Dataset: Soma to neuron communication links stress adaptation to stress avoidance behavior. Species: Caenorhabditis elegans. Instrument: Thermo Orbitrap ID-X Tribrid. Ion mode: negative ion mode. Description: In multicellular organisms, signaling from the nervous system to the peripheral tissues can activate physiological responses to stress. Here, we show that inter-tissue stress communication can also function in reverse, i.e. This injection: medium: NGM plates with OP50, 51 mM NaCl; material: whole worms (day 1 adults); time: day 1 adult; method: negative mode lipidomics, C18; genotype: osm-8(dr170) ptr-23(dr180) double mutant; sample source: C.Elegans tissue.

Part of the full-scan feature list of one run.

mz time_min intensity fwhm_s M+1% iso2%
577.3225 7.60 5.8e4 96 - -
517.3014 7.63 1.1e5 43 - -
457.4256 7.63 8.4e4 6 - -
543.2807 7.63 5.6e4 119 - -
469.2802 7.63 5.3e4 23 - -
476.2579 7.63 5.0e4 21 - -
270.2518 7.63 4.8e4 131 - -
344.1792 7.63 4.6e4 24 - -
872.5437 7.66 1.5e5 8 - -
513.3063 7.66 6.2e4 37 - -
499.2908 7.66 5.7e4 90 - -
430.2160 7.66 5.0e4 24 - -
288.1168 7.66 4.5e4 29 - -
968.5618 7.68 2.9e5 15 61 23
455.3009 7.68 5.2e4 46 - -
416.2003 7.68 4.6e4 38 - -
302.1324 7.68 4.5e4 27 - -
756.5172 7.71 8.1e4 12 - -
533.3328 7.71 4.8e4 43 - -
764.4861 7.73 1.4e5 9 - -
758.5330 7.73 1.4e5 8 - -
543.3173 7.73 4.8e4 30 - -
780.5175 7.76 1.3e5 9 48 -
619.3331 7.76 4.7e4 15 - -
575.2704 7.76 4.7e4 18 - -
711.4470 7.78 2.3e5 9 51 -
734.4753 7.78 1.0e5 8 - -
748.5127 7.78 9.9e4 9 - -
790.5019 7.81 2.9e5 8 46 -
671.5250 7.81 1.2e5 8 - -
778.5013 7.81 5.9e4 9 - -
517.2286 7.81 5.6e4 107 - -
404.2003 7.81 5.5e4 93 - -
331.2124 7.81 4.7e4 105 - -
707.4650 7.83 1.4e5 30 - -
912.5745 7.83 6.0e4 8 - -
551.2707 7.83 5.9e4 225 - -
491.2130 7.83 5.4e4 84 - -
577.2862 7.83 5.4e4 66 - -
563.3069 7.83 4.8e4 108 - -
337.2363 7.83 4.7e4 20 - -
290.1324 7.83 4.6e4 85 - -
764.5495 7.88 9.5e4 6 - -
865.5337 7.88 8.6e4 17 - -
804.5172 7.88 5.9e4 6 - -
1026.5656 7.88 4.8e4 12 - -
944.5616 7.91 3.7e5 21 58 19
733.4807 7.91 3.2e5 9 - -
850.5592 7.91 2.9e5 9 59 -
445.2803 7.91 6.5e4 458 - -
453.3580 7.91 4.7e4 12 - -
459.1867 7.91 4.4e4 26 - -
786.5279 7.93 4.2e5 11 54 -
519.2808 7.93 1.6e5 559 31 -
737.4625 7.93 1.5e5 9 54 -
281.1757 7.93 6.4e4 81 - -
420.2316 7.93 5.9e4 189 - -
437.2387 7.93 5.3e4 114 - -
849.5467 7.96 9.6e4 14 - -
762.5065 7.96 6.5e4 12 54 -
443.3010 7.96 5.8e4 139 - -
439.3424 7.96 4.7e4 17 - -
485.3115 7.96 4.6e4 15 - -
403.2333 7.98 1.6e5 615 - -
417.2489 7.98 1.1e5 571 - -
587.3069 7.98 5.1e4 32 - -
605.3539 7.98 4.5e4 12 - -
497.3843 7.98 4.4e4 33 - -
507.4777 8.01 1.3e5 21 - -
862.6139 8.01 8.5e4 11 55 -
788.5201 8.01 6.3e4 8 - -
573.2913 8.01 5.8e4 407 - -
253.1807 8.01 5.5e4 136 - -
455.3009 8.01 4.7e4 24 - -
474.2423 8.01 4.7e4 37 - -
499.3271 8.01 4.7e4 87 - -
295.1549 8.01 4.6e4 128 - -
848.5435 8.04 1.8e5 14 - -
473.2746 8.04 1.1e5 82 - -
353.2693 8.04 9.9e4 192 - -
355.2122 8.04 7.5e4 123 - -
273.9785 8.04 5.4e4 38 - -
469.3167 8.04 5.0e4 14 - -
457.3166 8.04 5.0e4 58 - -
657.4495 8.04 4.8e4 15 - -
756.5174 8.04 4.5e4 18 - -
393.2125 8.04 4.5e4 27 - -
696.4594 8.06 1.3e5 11 - -
575.3434 8.06 7.0e4 108 - -
358.1948 8.06 6.4e4 315 - -
460.2629 8.06 5.4e4 17 - -
471.3323 8.06 5.1e4 65 - -
497.3480 8.06 4.7e4 15 - -
477.3065 8.06 4.6e4 44 - -
309.1341 8.06 4.6e4 46 - -
477.2702 8.09 1.5e5 644 - -
359.2435 8.09 6.7e4 568 - -
513.2700 8.09 6.6e4 116 - -
519.3171 8.09 6.6e4 294 - -
357.2642 8.09 5.5e4 230 - -
